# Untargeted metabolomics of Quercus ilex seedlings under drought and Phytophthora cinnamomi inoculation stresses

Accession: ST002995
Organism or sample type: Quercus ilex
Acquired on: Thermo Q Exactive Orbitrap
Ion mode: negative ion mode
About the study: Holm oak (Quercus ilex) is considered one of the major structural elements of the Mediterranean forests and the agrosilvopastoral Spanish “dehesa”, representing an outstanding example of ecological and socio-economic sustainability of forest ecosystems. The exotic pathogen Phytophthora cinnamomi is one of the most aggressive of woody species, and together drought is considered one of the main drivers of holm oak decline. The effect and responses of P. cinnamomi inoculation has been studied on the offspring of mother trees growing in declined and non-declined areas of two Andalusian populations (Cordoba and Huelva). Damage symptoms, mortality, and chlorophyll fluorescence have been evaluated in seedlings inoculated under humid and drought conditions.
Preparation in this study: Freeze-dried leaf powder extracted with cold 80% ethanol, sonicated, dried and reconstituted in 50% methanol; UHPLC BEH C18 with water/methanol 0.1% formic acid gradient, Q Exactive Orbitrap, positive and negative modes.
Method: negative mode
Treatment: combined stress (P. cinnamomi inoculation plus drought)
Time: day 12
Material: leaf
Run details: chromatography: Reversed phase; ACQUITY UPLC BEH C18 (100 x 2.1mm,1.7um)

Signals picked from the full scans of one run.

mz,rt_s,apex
335.029,32,1.1e6
435.125,32,8.9e5
91.004,32,4.7e6
647.204,32,4.4e6
390.073,32,3.0e6
436.031,32,2.5e6
228.981,32,2.5e6
188.056,32,1.7e6
320.067,32,1.7e6
497.130,32,1.6e6
441.033,32,1.6e6
164.065,32,1.5e6
307.045,32,1.3e6
429.034,32,1.3e6
278.981,32,1.0e6
277.033,32,3.8e6
134.895,32,2.2e6
103.004,32,2.2e6
403.033,32,1.9e6
219.014,32,1.8e6
443.140,32,1.3e6
294.052,32,1.3e6
238.994,32,1.0e6
160.061,32,9.6e5
132.291,32,8.6e5
646.191,32,8.0e5
405.101,33,5.5e6
124.991,33,5.3e6
448.031,33,4.3e6
100.934,33,3.4e6
209.058,33,1.6e6
154.999,33,1.6e6
303.003,33,1.3e6
222.978,33,9.1e5
327.036,33,3.5e6
277.054,33,3.3e6
216.051,33,1.5e6
303.012,33,1.4e6
307.034,33,8.4e5
311.005,33,3.4e6
